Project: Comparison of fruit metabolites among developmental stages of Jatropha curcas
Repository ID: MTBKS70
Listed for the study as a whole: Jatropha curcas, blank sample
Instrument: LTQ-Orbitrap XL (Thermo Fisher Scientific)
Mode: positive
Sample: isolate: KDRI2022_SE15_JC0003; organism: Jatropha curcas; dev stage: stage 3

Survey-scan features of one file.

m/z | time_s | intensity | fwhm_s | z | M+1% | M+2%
102.091 | 12 | 2.0e6 | 23 | - | - | -
130.008 | 13 | 1.3e6 | 26 | - | - | -
199.029 | 13 | 7.7e5 | 57 | - | - | -
132.004 | 21 | 6.1e5 | 38 | - | - | -
177.034 | 29 | 1.3e6 | 34 | - | - | -
102.091 | 30 | 2.0e6 | 15 | - | - | -
143.040 | 38 | 8.3e5 | 24 | - | - | -
158.003 | 44 | 6.0e6 | 9 | - | - | -
177.034 | 47 | 1.2e6 | 11 | - | - | -
158.003 | 59 | 5.7e6 | 35 | - | - | -
177.034 | 59 | 1.1e6 | 19 | - | - | -
143.040 | 61 | 8.7e5 | 15 | - | - | -
130.008 | 70 | 1.1e6 | 27 | - | - | -
199.029 | 70 | 5.7e5 | 97 | - | - | -
143.040 | 76 | 8.2e5 | 17 | - | - | -
102.091 | 82 | 2.3e6 | 48 | - | - | -
177.034 | 82 | 1.1e6 | 29 | - | - | -
158.003 | 86 | 5.1e6 | 16 | - | - | -
102.091 | 96 | 2.2e6 | 18 | - | - | -
143.040 | 96 | 7.5e5 | 40 | - | - | -
130.008 | 99 | 1.1e6 | 20 | - | - | -
102.091 | 101 | 2.3e6 | 10 | - | - | -
102.091 | 109 | 2.3e6 | 10 | - | - | -
171.149 | 113 | 4.7e5 | 89 | - | - | -
158.003 | 117 | 4.9e6 | 38 | - | - | -
102.091 | 121 | 2.5e6 | 12 | - | - | -
121.122 | 127 | 6.2e5 | 30 | - | - | -
143.040 | 133 | 5.5e5 | 10 | - | - | -
102.091 | 137 | 2.8e6 | 26 | - | - | -
102.091 | 147 | 2.8e6 | 8 | - | - | -
121.122 | 149 | 8.3e5 | 22 | - | - | -
177.034 | 155 | 1.0e6 | 30 | - | - | -
158.003 | 161 | 3.9e6 | 16 | - | - | -
102.091 | 161 | 3.0e6 | 26 | - | - | -
171.149 | 163 | 4.5e5 | 130 | - | - | -
121.122 | 175 | 1.2e6 | 30 | - | - | -
103.112 | 177 | 4.6e5 | 14 | - | - | -
158.003 | 179 | 3.5e6 | 36 | - | - | -
102.091 | 179 | 2.8e6 | 10 | - | - | -
177.034 | 183 | 9.6e5 | 16 | - | - | -
102.091 | 193 | 3.1e6 | 20 | - | - | -
121.122 | 195 | 1.5e6 | 22 | - | - | -
177.034 | 197 | 1.1e6 | 22 | - | - | -
158.003 | 205 | 3.3e6 | 31 | - | - | -
121.122 | 207 | 1.5e6 | 14 | - | - | -
103.112 | 207 | 5.8e5 | 22 | - | - | -
103.112 | 217 | 5.7e5 | 12 | - | - | -
102.091 | 232 | 2.8e6 | 10 | - | - | -
121.122 | 242 | 1.9e6 | 12 | - | - | -
102.091 | 246 | 3.0e6 | 20 | - | - | -
102.091 | 252 | 3.2e6 | 10 | - | - | -
177.034 | 252 | 1.0e6 | 14 | - | - | -
103.112 | 254 | 6.9e5 | 16 | - | - | -
177.034 | 258 | 9.9e5 | 14 | - | - | -
158.003 | 260 | 3.1e6 | 14 | - | - | -
102.091 | 264 | 3.3e6 | 16 | - | - | -
103.112 | 271 | 7.5e5 | 14 | - | - | -
121.122 | 273 | 2.1e6 | 30 | - | - | -
151.035 | 277 | 9.9e5 | 7 | - | - | -
110.008 | 277 | 6.9e5 | 7 | - | - | -
153.033 | 279 | 7.6e5 | 5 | - | - | -
128.019 | 279 | 5.7e5 | 7 | - | - | -
112.006 | 279 | 5.2e5 | 5 | - | - | -
170.066 | 281 | 3.4e6 | 5 | - | - | -
547.936 | 281 | 6.1e5 | 10 | 3 | 107 | -
128.019 | 282 | 3.0e6 | 5 | - | - | -
110.009 | 288 | 3.4e7 | 7 | 1 | 15 | -
129.040 | 288 | 2.5e6 | 11 | - | - | -
337.970 | 288 | 5.7e5 | 18 | 1 | 37 | 42
187.082 | 290 | 9.0e5 | 23 | 1 | 8 | -
151.036 | 291 | 5.5e7 | 15 | 1 | 0 | 16
110.009 | 291 | 3.8e7 | 9 | 1 | 3 | 17
128.020 | 293 | 5.4e6 | 10 | 1 | 11 | 13
169.046 | 293 | 1.9e6 | 20 | 1 | 6 | 16
200.973 | 293 | 1.2e6 | 15 | 1 | 25 | 29
243.020 | 293 | 1.1e6 | 16 | 1 | 23 | 29
189.098 | 293 | 5.8e5 | 18 | 1 | 8 | 13
130.522 | 293 | 4.8e5 | 21 | - | - | -
110.009 | 294 | 4.2e7 | 7 | 1 | 3 | 15
170.066 | 294 | 1.5e7 | 18 | 1 | 6 | 14
223.989 | 294 | 1.4e7 | 16 | 1 | 25 | 30
265.016 | 294 | 1.1e7 | 16 | 1 | 23 | 27
152.036 | 294 | 7.6e6 | 16 | 1 | 1 | 6
284.047 | 294 | 4.5e6 | 16 | 1 | 25 | 29
156.015 | 294 | 3.6e6 | 15 | 1 | 3 | 11
242.000 | 294 | 2.8e6 | 16 | 1 | 27 | 27
129.040 | 294 | 2.7e6 | 9 | 1 | 3 | 14
171.067 | 294 | 1.9e6 | 18 | 1 | 11 | 7
423.956 | 294 | 1.4e6 | 15 | 1 | 42 | 51
309.975 | 294 | 8.6e5 | 16 | 1 | 35 | 40
268.948 | 294 | 7.9e5 | 16 | - | - | -
182.963 | 294 | 7.4e5 | 15 | - | - | -
382.929 | 294 | 6.8e5 | 15 | 1 | 40 | 50
147.051 | 294 | 6.3e5 | 18 | 1 | 16 | 10
197.041 | 294 | 5.9e5 | 15 | 1 | 9 | 12
151.039 | 294 | 4.9e5 | 11 | 1 | 12 | 101
111.010 | 296 | 5.4e6 | 10 | 1 | 6 | -
140.962 | 296 | 1.0e6 | 10 | - | - | -
254.942 | 296 | 8.4e5 | 12 | 1 | 12 | 11
181.989 | 296 | 6.5e5 | 10 | 1 | 8 | -
